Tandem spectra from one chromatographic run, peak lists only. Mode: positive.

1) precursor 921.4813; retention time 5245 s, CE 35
n | mass/charge | RA (%)
:--- | :--- | :---
1 | 405.231 | 2.4
2 | 481.458 | 7.4
3 | 519.375 | 5.7
4 | 643.345 | 31.2
5 | 681.465 | 100.0
6 | 759.539 | 8.7
7 | 853.680 | 2.7
8 | 877.575 | 2.6
9 | 902.803 | 6.9
10 | 903.809 | 3.3

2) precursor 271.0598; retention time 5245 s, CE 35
n | mass/charge | RA (%)
:--- | :--- | :---
1 | 203.052 | 100.0

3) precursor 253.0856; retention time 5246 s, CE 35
n | mass/charge | RA (%)
:--- | :--- | :---
1 | 128.917 | 10.5
2 | 151.052 | 100.0
3 | 169.191 | 8.8
4 | 195.054 | 13.0
5 | 197.123 | 15.7
6 | 211.111 | 16.1
7 | 217.247 | 8.9
8 | 225.069 | 37.8
9 | 235.069 | 58.5
10 | 238.066 | 30.0

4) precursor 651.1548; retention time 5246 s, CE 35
n | mass/charge | RA (%)
:--- | :--- | :---
1 | 271.120 | 100.0
2 | 367.139 | 1.0
3 | 403.186 | 3.5
4 | 433.164 | 4.8
5 | 475.218 | 3.4
6 | 509.458 | 1.2
7 | 519.143 | 63.7
8 | 565.169 | 7.3
9 | 632.437 | 6.9
10 | 633.414 | 3.8

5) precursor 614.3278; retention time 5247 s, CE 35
n | mass/charge | RA (%)
:--- | :--- | :---
1 | 311.346 | 25.7
2 | 371.001 | 14.0
3 | 429.091 | 14.0
4 | 553.328 | 15.7
5 | 567.370 | 16.1
6 | 577.512 | 16.9
7 | 581.480 | 16.3
8 | 595.474 | 100.0
9 | 596.357 | 67.1
10 | 597.345 | 12.6

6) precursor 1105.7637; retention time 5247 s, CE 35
n | mass/charge | RA (%)
:--- | :--- | :---
1 | 432.516 | 55.3
2 | 487.367 | 36.0
3 | 533.697 | 34.6
4 | 827.722 | 41.8
5 | 887.868 | 60.6
6 | 907.919 | 42.5
7 | 975.943 | 40.0
8 | 1046.552 | 45.0
9 | 1053.144 | 50.8
10 | 1087.333 | 100.0

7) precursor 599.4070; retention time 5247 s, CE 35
n | mass/charge | RA (%)
:--- | :--- | :---
1 | 221.122 | 52.0
2 | 359.351 | 10.1
3 | 391.384 | 18.0
4 | 507.468 | 100.0
5 | 508.473 | 37.7
6 | 563.434 | 12.8
7 | 564.541 | 12.0
8 | 581.493 | 59.3
9 | 582.497 | 50.9
10 | 583.420 | 16.5

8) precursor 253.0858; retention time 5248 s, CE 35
n | mass/charge | RA (%)
:--- | :--- | :---
1 | 150.932 | 100.0
2 | 152.074 | 14.2
3 | 169.103 | 11.4
4 | 179.037 | 10.0
5 | 197.240 | 13.3
6 | 207.113 | 17.6
7 | 211.248 | 13.2
8 | 225.247 | 27.0
9 | 235.081 | 67.4
10 | 238.109 | 23.4

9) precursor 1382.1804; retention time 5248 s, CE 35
n | mass/charge | RA (%)
:--- | :--- | :---
1 | 787.940 | 24.2
2 | 829.117 | 46.4
3 | 965.717 | 31.9
4 | 971.052 | 34.7
5 | 1023.791 | 58.3
6 | 1027.403 | 34.8
7 | 1086.434 | 22.9
8 | 1135.536 | 64.2
9 | 1181.420 | 100.0
10 | 1307.557 | 32.2

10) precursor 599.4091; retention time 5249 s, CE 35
n | mass/charge | RA (%)
:--- | :--- | :---
1 | 221.213 | 38.0
2 | 233.046 | 11.7
3 | 373.363 | 13.2
4 | 391.398 | 21.3
5 | 507.401 | 100.0
6 | 508.477 | 48.0
7 | 563.356 | 11.8
8 | 564.544 | 12.7
9 | 581.505 | 86.6
10 | 582.545 | 50.4

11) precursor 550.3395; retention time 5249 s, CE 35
n | mass/charge | RA (%)
:--- | :--- | :---
1 | 341.297 | 36.1
2 | 359.356 | 24.6
3 | 377.332 | 46.7
4 | 391.326 | 20.7
5 | 395.378 | 30.7
6 | 491.512 | 28.6
7 | 504.067 | 34.1
8 | 531.394 | 66.2
9 | 532.405 | 100.0
10 | 533.441 | 24.2

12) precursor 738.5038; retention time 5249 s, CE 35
n | mass/charge | RA (%)
:--- | :--- | :---
1 | 272.072 | 4.2
2 | 340.225 | 2.5
3 | 471.426 | 4.1
4 | 576.537 | 4.1
5 | 597.457 | 100.0
6 | 606.072 | 3.0
7 | 670.764 | 2.6
8 | 694.609 | 2.6
9 | 720.234 | 19.8
10 | 721.729 | 4.4

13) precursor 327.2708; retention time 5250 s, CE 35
n | mass/charge | RA (%)
:--- | :--- | :---
1 | 129.000 | 6.0
2 | 213.163 | 7.3
3 | 214.116 | 5.5
4 | 227.128 | 6.0
5 | 228.113 | 6.2
6 | 249.140 | 7.5
7 | 250.227 | 6.0
8 | 269.234 | 6.5
9 | 282.318 | 7.2
10 | 310.281 | 100.0

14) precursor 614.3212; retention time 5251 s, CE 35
n | mass/charge | RA (%)
:--- | :--- | :---
1 | 355.266 | 19.6
2 | 381.348 | 23.7
3 | 386.272 | 16.6
4 | 512.877 | 17.2
5 | 567.247 | 20.6
6 | 569.521 | 23.0
7 | 577.460 | 25.0
8 | 595.434 | 100.0
9 | 596.368 | 60.4
10 | 597.227 | 16.6

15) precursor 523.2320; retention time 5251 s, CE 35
n | mass/charge | RA (%)
:--- | :--- | :---
1 | 177.087 | 41.0
2 | 241.159 | 10.3
3 | 279.122 | 9.9
4 | 337.349 | 19.8
5 | 338.418 | 22.9
6 | 479.300 | 12.3
7 | 486.570 | 10.6
8 | 494.578 | 9.8
9 | 504.379 | 66.2
10 | 505.432 | 100.0

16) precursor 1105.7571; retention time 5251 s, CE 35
n | mass/charge | RA (%)
:--- | :--- | :---
1 | 493.715 | 44.0
2 | 657.283 | 48.7
3 | 661.590 | 45.2
4 | 733.059 | 35.7
5 | 859.776 | 30.2
6 | 875.564 | 51.7
7 | 896.078 | 29.7
8 | 955.697 | 59.4
9 | 1012.227 | 50.1
10 | 1087.474 | 100.0

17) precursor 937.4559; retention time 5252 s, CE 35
n | mass/charge | RA (%)
:--- | :--- | :---
1 | 415.206 | 37.8
2 | 513.558 | 37.7
3 | 613.605 | 43.1
4 | 655.383 | 41.4
5 | 697.155 | 54.7
6 | 760.964 | 41.9
7 | 761.682 | 38.2
8 | 802.481 | 31.1
9 | 918.684 | 100.0
10 | 919.835 | 48.7

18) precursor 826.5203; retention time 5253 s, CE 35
n | mass/charge | RA (%)
:--- | :--- | :---
1 | 272.057 | 19.0
2 | 652.507 | 21.1
3 | 664.612 | 24.6
4 | 684.588 | 22.3
5 | 707.615 | 21.0
6 | 728.642 | 22.5
7 | 762.410 | 31.1
8 | 794.821 | 38.2
9 | 799.308 | 20.5
10 | 808.253 | 100.0

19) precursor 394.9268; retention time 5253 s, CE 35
n | mass/charge | RA (%)
:--- | :--- | :---
1 | 146.940 | 21.3
2 | 203.170 | 14.7
3 | 302.330 | 17.1
4 | 348.312 | 100.0
5 | 349.329 | 26.6
6 | 351.184 | 10.8
7 | 359.319 | 16.3
8 | 366.235 | 10.6
9 | 376.440 | 46.2
10 | 377.315 | 96.4

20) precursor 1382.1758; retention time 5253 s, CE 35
n | mass/charge | RA (%)
:--- | :--- | :---
1 | 1000.215 | 53.6
2 | 1126.239 | 59.8
3 | 1208.716 | 100.0

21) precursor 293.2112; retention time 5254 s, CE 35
n | mass/charge | RA (%)
:--- | :--- | :---
1 | 151.063 | 1.5
2 | 170.983 | 3.3
3 | 182.858 | 1.6
4 | 223.093 | 1.8
5 | 229.180 | 1.6
6 | 235.117 | 2.0
7 | 247.083 | 2.7
8 | 251.206 | 2.5
9 | 257.230 | 6.3
10 | 275.177 | 100.0

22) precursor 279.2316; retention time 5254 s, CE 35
n | mass/charge | RA (%)
:--- | :--- | :---
1 | 123.095 | 31.7
2 | 137.117 | 28.1
3 | 193.084 | 35.5
4 | 195.182 | 26.3
5 | 209.081 | 38.1
6 | 221.056 | 38.1
7 | 223.200 | 30.3
8 | 234.994 | 57.7
9 | 243.217 | 53.2
10 | 261.173 | 100.0

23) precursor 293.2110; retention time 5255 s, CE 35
n | mass/charge | RA (%)
:--- | :--- | :---
1 | 147.036 | 1.8
2 | 148.983 | 1.8
3 | 150.946 | 2.4
4 | 171.028 | 3.1
5 | 233.163 | 2.1
6 | 235.185 | 2.5
7 | 239.275 | 2.1
8 | 257.202 | 6.9
9 | 265.224 | 3.5
10 | 275.210 | 100.0

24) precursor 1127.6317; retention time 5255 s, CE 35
n | mass/charge | RA (%)
:--- | :--- | :---
1 | 561.424 | 11.5
2 | 756.275 | 22.4
3 | 791.624 | 44.4
4 | 798.567 | 16.1
5 | 856.713 | 37.3
6 | 875.457 | 11.2
7 | 951.762 | 12.5
8 | 1064.673 | 16.3
9 | 1109.502 | 100.0
10 | 1112.848 | 44.3

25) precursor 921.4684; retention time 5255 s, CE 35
n | mass/charge | RA (%)
:--- | :--- | :---
1 | 498.966 | 2.6
2 | 519.364 | 3.8
3 | 643.470 | 30.7
4 | 681.467 | 100.0
5 | 697.325 | 2.3
6 | 759.624 | 8.2
7 | 765.305 | 2.9
8 | 786.224 | 3.0
9 | 902.653 | 6.8
10 | 903.483 | 3.3

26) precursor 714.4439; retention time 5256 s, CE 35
n | mass/charge | RA (%)
:--- | :--- | :---
1 | 516.336 | 21.4
2 | 517.296 | 21.8
3 | 541.214 | 26.6
4 | 569.579 | 24.0
5 | 601.714 | 21.8
6 | 655.496 | 42.3
7 | 668.514 | 32.2
8 | 695.683 | 60.3
9 | 696.508 | 100.0
10 | 697.591 | 23.3

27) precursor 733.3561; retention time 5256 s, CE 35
n | mass/charge | RA (%)
:--- | :--- | :---
1 | 483.193 | 52.5
2 | 491.493 | 68.9
3 | 507.334 | 21.7
4 | 525.470 | 19.4
5 | 599.552 | 31.7
6 | 641.498 | 22.2
7 | 687.499 | 28.7
8 | 697.308 | 22.4
9 | 714.510 | 64.7
10 | 715.513 | 100.0

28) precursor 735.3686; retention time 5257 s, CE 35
n | mass/charge | RA (%)
:--- | :--- | :---
1 | 492.451 | 49.3
2 | 493.270 | 27.1
3 | 572.051 | 30.6
4 | 593.443 | 24.9
5 | 600.458 | 95.8
6 | 623.207 | 21.7
7 | 691.765 | 38.4
8 | 699.014 | 41.2
9 | 716.433 | 54.0
10 | 717.504 | 100.0

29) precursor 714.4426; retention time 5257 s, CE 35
n | mass/charge | RA (%)
:--- | :--- | :---
1 | 263.261 | 23.1
2 | 312.311 | 25.5
3 | 417.448 | 35.8
4 | 512.519 | 25.1
5 | 586.480 | 38.4
6 | 670.664 | 23.3
7 | 678.718 | 41.3
8 | 695.874 | 44.8
9 | 696.608 | 100.0
10 | 697.491 | 38.3

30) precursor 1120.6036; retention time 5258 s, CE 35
n | mass/charge | RA (%)
:--- | :--- | :---
1 | 630.173 | 61.7
2 | 657.936 | 100.0
3 | 787.381 | 61.8
4 | 841.640 | 47.9
5 | 863.954 | 46.3
6 | 890.381 | 50.7
7 | 921.219 | 54.3
8 | 990.324 | 88.9
9 | 1102.146 | 46.9
10 | 1102.789 | 75.0

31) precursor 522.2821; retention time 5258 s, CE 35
n | mass/charge | RA (%)
:--- | :--- | :---
1 | 263.245 | 8.5
2 | 337.364 | 57.3
3 | 351.059 | 5.3
4 | 357.068 | 4.3
5 | 358.057 | 5.1
6 | 390.216 | 4.6
7 | 417.358 | 5.8
8 | 476.102 | 7.6
9 | 504.281 | 100.0
10 | 505.197 | 4.9

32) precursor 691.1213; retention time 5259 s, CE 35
n | mass/charge | RA (%)
:--- | :--- | :---
1 | 271.216 | 17.1
2 | 394.309 | 16.4
3 | 420.450 | 28.2
4 | 519.787 | 21.8
5 | 549.452 | 43.1
6 | 567.739 | 16.1
7 | 632.541 | 30.4
8 | 654.552 | 16.2
9 | 672.502 | 100.0
10 | 673.592 | 73.4

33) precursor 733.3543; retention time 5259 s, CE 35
n | mass/charge | RA (%)
:--- | :--- | :---
1 | 365.240 | 21.9
2 | 369.364 | 21.3
3 | 483.309 | 61.0
4 | 507.388 | 53.6
5 | 519.598 | 25.8
6 | 525.571 | 23.5
7 | 561.581 | 25.4
8 | 689.635 | 31.5
9 | 714.775 | 43.1
10 | 715.566 | 100.0

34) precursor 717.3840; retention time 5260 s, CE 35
n | mass/charge | RA (%)
:--- | :--- | :---
1 | 249.254 | 4.7
2 | 453.243 | 1.6
3 | 467.244 | 31.7
4 | 491.373 | 100.0
5 | 492.246 | 2.1
6 | 555.475 | 4.1
7 | 565.514 | 1.8
8 | 681.429 | 1.5
9 | 698.556 | 3.4
10 | 699.596 | 7.2

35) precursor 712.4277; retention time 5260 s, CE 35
n | mass/charge | RA (%)
:--- | :--- | :---
1 | 271.289 | 18.0
2 | 493.495 | 51.1
3 | 515.255 | 86.0
4 | 523.396 | 30.6
5 | 539.271 | 16.1
6 | 587.307 | 17.7
7 | 650.664 | 15.7
8 | 668.399 | 17.6
9 | 693.339 | 47.6
10 | 694.397 | 100.0

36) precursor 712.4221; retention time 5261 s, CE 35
n | mass/charge | RA (%)
:--- | :--- | :---
1 | 335.399 | 22.1
2 | 350.401 | 19.4
3 | 408.954 | 21.3
4 | 491.377 | 29.0
5 | 515.397 | 42.6
6 | 532.856 | 21.0
7 | 622.479 | 26.1
8 | 649.318 | 20.5
9 | 693.517 | 55.1
10 | 694.704 | 100.0

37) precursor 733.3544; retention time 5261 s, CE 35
n | mass/charge | RA (%)
:--- | :--- | :---
1 | 508.123 | 20.3
2 | 549.618 | 17.7
3 | 573.504 | 25.0
4 | 599.173 | 17.9
5 | 600.210 | 87.2
6 | 642.456 | 25.2
7 | 675.607 | 23.8
8 | 691.336 | 24.2
9 | 716.652 | 98.3
10 | 717.571 | 100.0

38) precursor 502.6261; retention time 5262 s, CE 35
n | mass/charge | RA (%)
:--- | :--- | :---
1 | 287.214 | 11.4
2 | 293.084 | 11.1
3 | 318.331 | 19.0
4 | 331.228 | 14.1
5 | 388.331 | 12.7
6 | 427.799 | 10.8
7 | 453.005 | 15.3
8 | 466.942 | 28.2
9 | 484.441 | 100.0
10 | 485.351 | 36.9

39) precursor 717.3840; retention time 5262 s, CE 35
n | mass/charge | RA (%)
:--- | :--- | :---
1 | 249.129 | 4.3
2 | 467.348 | 23.5
3 | 468.459 | 1.0
4 | 491.383 | 100.0
5 | 492.249 | 1.9
6 | 537.421 | 1.1
7 | 555.461 | 2.6
8 | 614.086 | 1.0
9 | 698.411 | 1.8
10 | 699.473 | 7.0

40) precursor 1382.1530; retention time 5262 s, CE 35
n | mass/charge | RA (%)
:--- | :--- | :---
1 | 467.464 | 36.4
2 | 929.588 | 18.5
3 | 1097.670 | 100.0
4 | 1147.766 | 52.0
5 | 1225.871 | 72.2
6 | 1280.870 | 38.7
7 | 1320.631 | 91.1
8 | 1324.245 | 33.2
9 | 1325.281 | 38.8
10 | 1346.361 | 62.6

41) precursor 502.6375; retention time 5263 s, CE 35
n | mass/charge | RA (%)
:--- | :--- | :---
1 | 216.219 | 35.4
2 | 299.302 | 30.1
3 | 336.839 | 31.3
4 | 402.180 | 33.2
5 | 415.405 | 47.2
6 | 445.379 | 64.7
7 | 466.404 | 39.6
8 | 467.080 | 61.4
9 | 485.511 | 100.0
10 | 493.343 | 71.9

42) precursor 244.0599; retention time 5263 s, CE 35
n | mass/charge | RA (%)
:--- | :--- | :---
1 | 147.157 | 26.9
2 | 159.192 | 30.3
3 | 177.036 | 42.4
4 | 184.208 | 18.0
5 | 188.167 | 23.0
6 | 202.203 | 34.4
7 | 214.185 | 20.5
8 | 216.093 | 24.8
9 | 225.951 | 100.0
10 | 229.109 | 51.8

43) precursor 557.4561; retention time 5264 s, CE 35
n | mass/charge | RA (%)
:--- | :--- | :---
1 | 317.268 | 10.4
2 | 349.346 | 8.0
3 | 395.334 | 8.2
4 | 401.419 | 8.8
5 | 409.269 | 26.0
6 | 503.606 | 10.6
7 | 513.251 | 27.4
8 | 521.466 | 86.3
9 | 538.865 | 13.7
10 | 539.529 | 100.0

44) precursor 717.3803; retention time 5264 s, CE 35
n | mass/charge | RA (%)
:--- | :--- | :---
1 | 441.342 | 83.0
2 | 467.357 | 10.4
3 | 468.303 | 17.9
4 | 469.240 | 13.0
5 | 491.318 | 58.7
6 | 492.365 | 100.0
7 | 493.387 | 14.1
8 | 519.497 | 81.3
9 | 675.458 | 9.4
10 | 701.505 | 11.8

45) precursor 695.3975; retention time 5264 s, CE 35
n | mass/charge | RA (%)
:--- | :--- | :---
1 | 335.332 | 9.5
2 | 488.531 | 6.3
3 | 521.368 | 8.9
4 | 596.647 | 6.7
5 | 635.606 | 6.8
6 | 649.579 | 6.6
7 | 663.353 | 100.0
8 | 664.521 | 22.1
9 | 676.470 | 27.1
10 | 677.479 | 56.6

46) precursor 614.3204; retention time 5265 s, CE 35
n | mass/charge | RA (%)
:--- | :--- | :---
1 | 333.179 | 9.8
2 | 335.230 | 12.7
3 | 448.236 | 11.4
4 | 485.983 | 14.7
5 | 487.238 | 9.6
6 | 567.840 | 15.6
7 | 570.097 | 10.5
8 | 595.389 | 100.0
9 | 596.426 | 47.1
10 | 597.470 | 14.9

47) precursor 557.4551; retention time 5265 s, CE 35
n | mass/charge | RA (%)
:--- | :--- | :---
1 | 373.442 | 7.3
2 | 401.411 | 7.3
3 | 409.311 | 23.8
4 | 415.474 | 16.4
5 | 451.351 | 7.0
6 | 487.400 | 14.9
7 | 503.549 | 17.1
8 | 513.472 | 17.1
9 | 521.401 | 77.7
10 | 539.383 | 100.0

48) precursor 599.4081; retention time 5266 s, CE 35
n | mass/charge | RA (%)
:--- | :--- | :---
1 | 221.133 | 39.3
2 | 273.144 | 9.0
3 | 295.136 | 8.7
4 | 321.351 | 8.3
5 | 391.338 | 8.9
6 | 441.286 | 15.3
7 | 507.495 | 96.3
8 | 563.410 | 28.0
9 | 580.327 | 10.9
10 | 581.483 | 100.0

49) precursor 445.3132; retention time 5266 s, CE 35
n | mass/charge | RA (%)
:--- | :--- | :---
1 | 317.174 | 22.3
2 | 331.286 | 23.5
3 | 353.014 | 13.2
4 | 387.250 | 21.0
5 | 389.310 | 16.9
6 | 399.310 | 24.2
7 | 409.254 | 20.8
8 | 426.493 | 23.9
9 | 427.401 | 100.0
10 | 429.034 | 39.9

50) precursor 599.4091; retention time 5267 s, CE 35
n | mass/charge | RA (%)
:--- | :--- | :---
1 | 221.093 | 35.8
2 | 247.176 | 8.2
3 | 391.293 | 12.6
4 | 427.324 | 10.7
5 | 441.430 | 7.7
6 | 507.461 | 100.0
7 | 538.586 | 9.9
8 | 563.394 | 9.0
9 | 580.375 | 20.5
10 | 581.497 | 72.7

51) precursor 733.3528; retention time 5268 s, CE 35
n | mass/charge | RA (%)
:--- | :--- | :---
1 | 455.221 | 32.6
2 | 483.290 | 46.4
3 | 491.422 | 30.7
4 | 507.333 | 33.4
5 | 519.438 | 62.7
6 | 525.391 | 30.8
7 | 599.441 | 100.0
8 | 641.515 | 67.2
9 | 715.494 | 29.5
10 | 716.370 | 51.5

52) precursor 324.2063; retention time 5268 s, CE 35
n | mass/charge | RA (%)
:--- | :--- | :---
1 | 212.070 | 4.1
2 | 268.174 | 100.0
3 | 306.192 | 1.4

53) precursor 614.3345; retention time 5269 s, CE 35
n | mass/charge | RA (%)
:--- | :--- | :---
1 | 395.343 | 12.6
2 | 469.405 | 11.5
3 | 503.532 | 12.2
4 | 541.469 | 19.7
5 | 553.274 | 13.8
6 | 555.828 | 11.7
7 | 577.806 | 20.2
8 | 595.492 | 100.0
9 | 596.518 | 58.2
10 | 597.522 | 14.4

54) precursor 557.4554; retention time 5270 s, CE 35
n | mass/charge | RA (%)
:--- | :--- | :---
1 | 415.500 | 17.7
2 | 423.400 | 12.3
3 | 473.431 | 13.2
4 | 487.460 | 14.9
5 | 503.591 | 19.2
6 | 521.558 | 86.9
7 | 522.543 | 42.7
8 | 539.553 | 100.0
9 | 540.511 | 53.3
10 | 541.293 | 15.2

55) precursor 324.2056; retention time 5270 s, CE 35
n | mass/charge | RA (%)
:--- | :--- | :---
1 | 212.076 | 2.9
2 | 268.151 | 100.0
3 | 306.211 | 2.3

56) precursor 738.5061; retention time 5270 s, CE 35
n | mass/charge | RA (%)
:--- | :--- | :---
1 | 271.182 | 3.1
2 | 389.222 | 3.5
3 | 582.835 | 2.7
4 | 597.562 | 100.0
5 | 657.682 | 2.8
6 | 677.949 | 3.7
7 | 702.611 | 2.9
8 | 719.363 | 6.3
9 | 720.548 | 20.9
10 | 721.579 | 3.6

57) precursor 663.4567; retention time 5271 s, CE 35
n | mass/charge | RA (%)
:--- | :--- | :---
1 | 491.566 | 3.0
2 | 495.497 | 7.3
3 | 551.415 | 58.2
4 | 587.440 | 3.6
5 | 605.617 | 4.3
6 | 606.854 | 13.0
7 | 607.470 | 100.0
8 | 619.362 | 6.4
9 | 644.820 | 5.9
10 | 645.545 | 19.7

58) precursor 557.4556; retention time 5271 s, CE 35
n | mass/charge | RA (%)
:--- | :--- | :---
1 | 415.287 | 19.5
2 | 451.399 | 11.2
3 | 487.453 | 14.5
4 | 501.567 | 11.2
5 | 503.529 | 23.0
6 | 521.512 | 89.6
7 | 522.570 | 53.9
8 | 539.471 | 100.0
9 | 540.521 | 59.7
10 | 541.452 | 14.3

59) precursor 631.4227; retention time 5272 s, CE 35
n | mass/charge | RA (%)
:--- | :--- | :---
1 | 335.234 | 4.7
2 | 412.349 | 2.7
3 | 526.590 | 2.7
4 | 531.503 | 2.3
5 | 587.480 | 2.3
6 | 594.744 | 3.2
7 | 595.384 | 92.5
8 | 612.676 | 14.9
9 | 613.336 | 100.0
10 | 614.529 | 2.3

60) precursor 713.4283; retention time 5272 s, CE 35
n | mass/charge | RA (%)
:--- | :--- | :---
1 | 336.181 | 11.2
2 | 417.338 | 13.7
3 | 541.664 | 14.7
4 | 599.454 | 14.6
5 | 601.653 | 13.3
6 | 639.497 | 15.7
7 | 645.433 | 13.7
8 | 667.422 | 14.8
9 | 681.503 | 12.9
10 | 695.126 | 100.0

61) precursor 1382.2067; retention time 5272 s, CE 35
n | mass/charge | RA (%)
:--- | :--- | :---
1 | 518.449 | 100.0
2 | 685.726 | 36.1
3 | 729.422 | 32.2
4 | 882.821 | 54.4
5 | 912.947 | 35.2
6 | 1237.112 | 46.8
7 | 1298.975 | 23.1
8 | 1307.629 | 49.4
9 | 1309.164 | 23.1
10 | 1338.156 | 17.4

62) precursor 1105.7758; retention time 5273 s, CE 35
n | mass/charge | RA (%)
:--- | :--- | :---
1 | 609.022 | 31.5
2 | 632.576 | 31.7
3 | 715.706 | 34.9
4 | 829.407 | 54.0
5 | 875.105 | 53.8
6 | 1003.927 | 34.8
7 | 1059.856 | 37.4
8 | 1073.860 | 32.9
9 | 1077.799 | 43.8
10 | 1087.899 | 100.0

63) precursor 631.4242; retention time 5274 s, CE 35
n | mass/charge | RA (%)
:--- | :--- | :---
1 | 317.316 | 3.5
2 | 334.744 | 2.4
3 | 335.392 | 6.2
4 | 477.545 | 2.4
5 | 479.453 | 2.3
6 | 489.395 | 3.0
7 | 501.332 | 2.7
8 | 595.373 | 92.4
9 | 612.609 | 21.3
10 | 613.416 | 100.0

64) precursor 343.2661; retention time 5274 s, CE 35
n | mass/charge | RA (%)
:--- | :--- | :---
1 | 163.184 | 2.3
2 | 175.087 | 3.2
3 | 248.970 | 3.2
4 | 255.067 | 3.3
5 | 283.286 | 2.7
6 | 296.355 | 2.4
7 | 297.277 | 3.7
8 | 307.150 | 8.8
9 | 315.393 | 4.6
10 | 325.267 | 100.0

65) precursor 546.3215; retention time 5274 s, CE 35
n | mass/charge | RA (%)
:--- | :--- | :---
1 | 183.954 | 1.8
2 | 289.259 | 1.9
3 | 319.293 | 3.6
4 | 337.203 | 1.9
5 | 380.329 | 2.5
6 | 405.340 | 100.0
7 | 448.406 | 2.2
8 | 503.312 | 3.1
9 | 527.664 | 5.0
10 | 528.458 | 18.0

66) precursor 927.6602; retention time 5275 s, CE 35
n | mass/charge | RA (%)
:--- | :--- | :---
1 | 507.372 | 14.4
2 | 585.665 | 21.1
3 | 603.486 | 18.7
4 | 613.474 | 16.4
5 | 701.232 | 23.9
6 | 791.602 | 21.6
7 | 867.659 | 35.4
8 | 881.778 | 22.2
9 | 909.177 | 100.0
10 | 910.081 | 24.1

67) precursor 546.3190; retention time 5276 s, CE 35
n | mass/charge | RA (%)
:--- | :--- | :---
1 | 319.315 | 2.3
2 | 337.240 | 3.0
3 | 351.348 | 2.1
4 | 380.377 | 3.0
5 | 387.418 | 3.1
6 | 405.333 | 100.0
7 | 448.442 | 2.8
8 | 485.324 | 2.0
9 | 503.457 | 3.5
10 | 528.276 | 23.3

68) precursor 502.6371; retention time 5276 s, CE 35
n | mass/charge | RA (%)
:--- | :--- | :---
1 | 344.331 | 12.1
2 | 367.423 | 18.0
3 | 377.361 | 10.7
4 | 421.146 | 17.4
5 | 457.231 | 11.1
6 | 458.493 | 13.1
7 | 467.066 | 14.5
8 | 470.215 | 12.4
9 | 484.241 | 100.0
10 | 485.358 | 38.0

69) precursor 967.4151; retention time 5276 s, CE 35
n | mass/charge | RA (%)
:--- | :--- | :---
1 | 698.790 | 41.8
2 | 832.111 | 38.6
3 | 897.748 | 70.1
4 | 917.743 | 39.6
5 | 921.548 | 51.9
6 | 922.922 | 51.6
7 | 930.664 | 49.8
8 | 935.364 | 38.6
9 | 948.555 | 100.0
10 | 949.567 | 96.5

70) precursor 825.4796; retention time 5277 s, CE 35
n | mass/charge | RA (%)
:--- | :--- | :---
1 | 419.200 | 41.0
2 | 611.264 | 32.6
3 | 683.603 | 37.8
4 | 741.472 | 39.0
5 | 764.703 | 97.5
6 | 770.241 | 36.7
7 | 781.002 | 33.1
8 | 789.709 | 37.8
9 | 806.955 | 40.7
10 | 807.836 | 100.0

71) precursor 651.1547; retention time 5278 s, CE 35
n | mass/charge | RA (%)
:--- | :--- | :---
1 | 271.137 | 100.0
2 | 313.258 | 1.4
3 | 403.260 | 1.3
4 | 433.205 | 5.2
5 | 475.141 | 1.6
6 | 501.159 | 1.4
7 | 519.183 | 64.1
8 | 565.329 | 4.7
9 | 632.432 | 4.5
10 | 633.503 | 3.3

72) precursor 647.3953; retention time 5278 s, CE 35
n | mass/charge | RA (%)
:--- | :--- | :---
1 | 351.002 | 20.4
2 | 520.637 | 8.8
3 | 535.304 | 10.4
4 | 591.631 | 9.3
5 | 594.354 | 7.8
6 | 601.539 | 8.9
7 | 603.047 | 8.0
8 | 611.390 | 47.1
9 | 628.027 | 15.0
10 | 629.167 | 100.0

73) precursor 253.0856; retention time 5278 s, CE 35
n | mass/charge | RA (%)
:--- | :--- | :---
1 | 129.095 | 11.6
2 | 151.040 | 100.0
3 | 152.086 | 10.2
4 | 195.085 | 12.4
5 | 197.129 | 15.4
6 | 211.215 | 18.9
7 | 217.260 | 11.0
8 | 225.256 | 34.6
9 | 235.193 | 80.5
10 | 238.077 | 25.7

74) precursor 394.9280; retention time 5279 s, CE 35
n | mass/charge | RA (%)
:--- | :--- | :---
1 | 146.941 | 23.2
2 | 155.059 | 8.8
3 | 241.296 | 13.8
4 | 302.299 | 18.1
5 | 336.679 | 16.7
6 | 348.244 | 89.0
7 | 349.292 | 36.5
8 | 350.793 | 11.7
9 | 376.330 | 43.2
10 | 377.305 | 100.0

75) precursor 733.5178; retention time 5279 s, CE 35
n | mass/charge | RA (%)
:--- | :--- | :---
1 | 220.951 | 32.4
2 | 235.009 | 23.6
3 | 491.367 | 26.4
4 | 507.424 | 26.7
5 | 519.499 | 100.0
6 | 599.480 | 55.5
7 | 641.544 | 34.6
8 | 689.547 | 29.1
9 | 714.836 | 38.7
10 | 715.537 | 99.4

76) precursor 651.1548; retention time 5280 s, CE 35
n | mass/charge | RA (%)
:--- | :--- | :---
1 | 271.067 | 100.0
2 | 313.119 | 1.3
3 | 403.251 | 1.8
4 | 433.114 | 6.2
5 | 475.156 | 2.8
6 | 519.231 | 58.7
7 | 565.132 | 5.5
8 | 607.385 | 2.0
9 | 632.371 | 3.8
10 | 633.663 | 4.2

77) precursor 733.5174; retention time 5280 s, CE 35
n | mass/charge | RA (%)
:--- | :--- | :---
1 | 325.375 | 21.0
2 | 455.202 | 17.6
3 | 491.443 | 23.2
4 | 507.436 | 34.1
5 | 513.523 | 26.0
6 | 519.459 | 79.7
7 | 599.511 | 33.0
8 | 641.512 | 42.0
9 | 714.941 | 33.5
10 | 715.617 | 100.0

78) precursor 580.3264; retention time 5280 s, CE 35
n | mass/charge | RA (%)
:--- | :--- | :---
1 | 269.268 | 19.4
2 | 287.195 | 74.4
3 | 341.247 | 100.0
4 | 392.319 | 16.7
5 | 410.173 | 63.4
6 | 439.307 | 26.7
7 | 464.145 | 19.2
8 | 482.164 | 36.2
9 | 561.501 | 25.2
10 | 562.499 | 27.2

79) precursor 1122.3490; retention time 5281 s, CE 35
n | mass/charge | RA (%)
:--- | :--- | :---
1 | 746.214 | 13.0
2 | 778.051 | 30.1
3 | 878.128 | 56.8
4 | 889.987 | 45.6
5 | 891.198 | 15.2
6 | 959.669 | 10.4
7 | 987.762 | 10.9
8 | 990.173 | 100.0
9 | 1091.549 | 12.7
10 | 1104.461 | 16.0

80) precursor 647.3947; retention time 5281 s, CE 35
n | mass/charge | RA (%)
:--- | :--- | :---
1 | 351.154 | 22.3
2 | 423.247 | 12.9
3 | 505.450 | 12.9
4 | 597.255 | 16.0
5 | 610.708 | 51.3
6 | 611.531 | 24.5
7 | 628.633 | 100.0
8 | 629.434 | 92.7
9 | 630.609 | 13.0
10 | 638.195 | 13.7

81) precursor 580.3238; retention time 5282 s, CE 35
n | mass/charge | RA (%)
:--- | :--- | :---
1 | 269.212 | 24.4
2 | 287.205 | 71.6
3 | 312.363 | 44.5
4 | 341.250 | 100.0
5 | 392.306 | 19.2
6 | 410.255 | 78.6
7 | 439.306 | 35.1
8 | 464.287 | 13.1
9 | 482.284 | 31.5
10 | 561.393 | 18.2

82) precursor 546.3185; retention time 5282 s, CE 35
n | mass/charge | RA (%)
:--- | :--- | :---
1 | 210.196 | 3.0
2 | 293.308 | 2.7
3 | 320.278 | 2.7
4 | 380.277 | 3.5
5 | 381.298 | 4.1
6 | 405.369 | 92.1
7 | 406.392 | 100.0
8 | 503.407 | 4.1
9 | 528.398 | 17.4
10 | 529.396 | 18.6

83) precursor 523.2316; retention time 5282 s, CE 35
n | mass/charge | RA (%)
:--- | :--- | :---
1 | 177.031 | 40.3
2 | 329.287 | 18.0
3 | 338.328 | 13.0
4 | 351.225 | 12.1
5 | 373.162 | 13.9
6 | 435.461 | 14.8
7 | 465.443 | 24.6
8 | 477.451 | 11.5
9 | 504.555 | 100.0
10 | 505.378 | 88.9

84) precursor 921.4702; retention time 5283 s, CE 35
n | mass/charge | RA (%)
:--- | :--- | :---
1 | 405.092 | 6.8
2 | 481.315 | 12.8
3 | 519.372 | 4.9
4 | 643.385 | 100.0
5 | 644.339 | 5.1
6 | 681.560 | 56.2
7 | 759.684 | 15.9
8 | 902.116 | 5.2
9 | 902.724 | 6.7
10 | 903.556 | 7.1

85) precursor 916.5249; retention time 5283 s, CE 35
n | mass/charge | RA (%)
:--- | :--- | :---
1 | 438.013 | 11.1
2 | 607.213 | 10.9
3 | 659.733 | 17.5
4 | 671.901 | 13.0
5 | 787.527 | 13.6
6 | 803.436 | 25.2
7 | 815.404 | 11.8
8 | 853.696 | 13.8
9 | 898.509 | 100.0
10 | 899.590 | 12.7

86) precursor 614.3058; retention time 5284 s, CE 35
n | mass/charge | RA (%)
:--- | :--- | :---
1 | 335.227 | 11.0
2 | 409.388 | 12.6
3 | 536.183 | 10.8
4 | 552.698 | 8.3
5 | 557.208 | 8.3
6 | 567.488 | 13.2
7 | 570.436 | 12.6
8 | 595.344 | 100.0
9 | 596.347 | 54.6
10 | 597.260 | 12.6

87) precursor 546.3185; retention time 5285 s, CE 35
n | mass/charge | RA (%)
:--- | :--- | :---
1 | 319.230 | 2.6
2 | 337.308 | 2.7
3 | 351.307 | 3.4
4 | 405.373 | 100.0
5 | 406.359 | 87.9
6 | 448.378 | 4.1
7 | 503.426 | 4.1
8 | 504.376 | 3.0
9 | 528.377 | 19.4
10 | 529.331 | 15.3

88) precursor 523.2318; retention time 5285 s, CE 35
n | mass/charge | RA (%)
:--- | :--- | :---
1 | 177.128 | 59.2
2 | 301.362 | 17.9
3 | 337.292 | 23.4
4 | 338.374 | 22.0
5 | 357.283 | 19.1
6 | 435.483 | 18.4
7 | 463.288 | 38.9
8 | 477.432 | 29.3
9 | 504.483 | 76.6
10 | 505.454 | 100.0

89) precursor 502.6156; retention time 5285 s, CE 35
n | mass/charge | RA (%)
:--- | :--- | :---
1 | 427.915 | 13.3
2 | 443.364 | 14.7
3 | 453.208 | 12.8
4 | 456.329 | 18.9
5 | 457.287 | 18.2
6 | 467.191 | 12.8
7 | 484.296 | 100.0
8 | 485.335 | 41.9
9 | 488.215 | 14.8
10 | 493.442 | 28.9

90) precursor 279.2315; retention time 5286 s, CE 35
n | mass/charge | RA (%)
:--- | :--- | :---
1 | 81.025 | 20.4
2 | 94.984 | 29.3
3 | 123.028 | 23.4
4 | 137.023 | 31.1
5 | 151.047 | 20.9
6 | 195.068 | 26.6
7 | 209.053 | 31.1
8 | 223.134 | 38.5
9 | 243.202 | 75.2
10 | 261.182 | 100.0

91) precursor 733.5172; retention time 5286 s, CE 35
n | mass/charge | RA (%)
:--- | :--- | :---
1 | 291.199 | 32.6
2 | 325.277 | 22.8
3 | 353.428 | 28.2
4 | 381.356 | 23.8
5 | 384.394 | 26.1
6 | 514.541 | 25.3
7 | 599.464 | 29.9
8 | 698.538 | 31.9
9 | 715.659 | 70.2
10 | 716.513 | 100.0

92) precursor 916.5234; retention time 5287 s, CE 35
n | mass/charge | RA (%)
:--- | :--- | :---
1 | 491.411 | 40.2
2 | 659.394 | 36.8
3 | 673.685 | 31.5
4 | 683.545 | 31.1
5 | 758.858 | 41.8
6 | 781.759 | 31.6
7 | 876.956 | 40.6
8 | 880.003 | 32.4
9 | 897.507 | 71.8
10 | 898.636 | 100.0

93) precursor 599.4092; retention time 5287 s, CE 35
n | mass/charge | RA (%)
:--- | :--- | :---
1 | 221.260 | 44.6
2 | 303.292 | 9.2
3 | 364.329 | 9.0
4 | 391.332 | 11.9
5 | 441.251 | 10.6
6 | 507.366 | 100.0
7 | 508.438 | 28.7
8 | 539.291 | 11.4
9 | 581.451 | 70.6
10 | 582.485 | 41.4

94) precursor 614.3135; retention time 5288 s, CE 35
n | mass/charge | RA (%)
:--- | :--- | :---
1 | 335.084 | 14.1
2 | 341.849 | 9.4
3 | 395.811 | 9.6
4 | 501.717 | 12.2
5 | 567.296 | 13.3
6 | 568.312 | 9.1
7 | 577.671 | 17.7
8 | 595.466 | 100.0
9 | 596.364 | 30.4
10 | 597.393 | 12.7

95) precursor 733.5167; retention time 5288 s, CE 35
n | mass/charge | RA (%)
:--- | :--- | :---
1 | 221.188 | 34.3
2 | 353.275 | 32.8
3 | 513.391 | 20.2
4 | 520.326 | 18.1
5 | 525.482 | 18.7
6 | 599.497 | 32.0
7 | 641.665 | 32.8
8 | 698.726 | 18.0
9 | 715.672 | 46.9
10 | 716.619 | 100.0

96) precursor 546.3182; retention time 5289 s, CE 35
n | mass/charge | RA (%)
:--- | :--- | :---
1 | 405.278 | 5.6
2 | 406.371 | 25.2
3 | 407.466 | 100.0
4 | 487.403 | 1.6
5 | 505.517 | 1.6
6 | 529.336 | 7.0
7 | 530.387 | 8.6

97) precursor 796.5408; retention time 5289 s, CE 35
n | mass/charge | RA (%)
:--- | :--- | :---
1 | 277.258 | 17.4
2 | 279.067 | 5.3
3 | 299.284 | 6.1
4 | 396.823 | 5.4
5 | 486.364 | 7.4
6 | 634.246 | 10.2
7 | 696.143 | 6.9
8 | 752.605 | 10.5
9 | 778.575 | 64.4
10 | 779.504 | 100.0

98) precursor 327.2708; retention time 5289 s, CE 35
n | mass/charge | RA (%)
:--- | :--- | :---
1 | 128.962 | 4.7
2 | 213.185 | 6.5
3 | 214.182 | 6.2
4 | 226.938 | 4.8
5 | 228.141 | 5.6
6 | 249.284 | 6.0
7 | 250.279 | 6.2
8 | 282.304 | 9.4
9 | 309.225 | 42.0
10 | 310.220 | 100.0

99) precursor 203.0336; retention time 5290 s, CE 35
n | mass/charge | RA (%)
:--- | :--- | :---
1 | 118.968 | 2.7
2 | 130.943 | 19.3
3 | 133.119 | 3.0
4 | 145.185 | 1.9
5 | 147.057 | 49.4
6 | 158.947 | 100.0
7 | 161.126 | 4.7
8 | 166.131 | 2.4
9 | 174.988 | 41.6
10 | 185.011 | 4.8

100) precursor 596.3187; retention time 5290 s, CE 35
n | mass/charge | RA (%)
:--- | :--- | :---
1 | 269.230 | 9.5
2 | 287.258 | 16.0
3 | 312.316 | 12.3
4 | 357.218 | 39.6
5 | 410.130 | 16.4
6 | 455.371 | 100.0
7 | 536.400 | 9.1
8 | 577.540 | 30.4
9 | 578.448 | 32.2
10 | 586.388 | 7.5

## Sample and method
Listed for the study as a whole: Petroselinum crispum, blank sample
Instrument: LTQ-FT (Thermo Fisher Scientific)
Run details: tissue: shoot; organism: Petroselinum crispum; cultivar: Paramount; treatment: cultivation shelf grown
Study: LC-MS analysis of parsley
Accession: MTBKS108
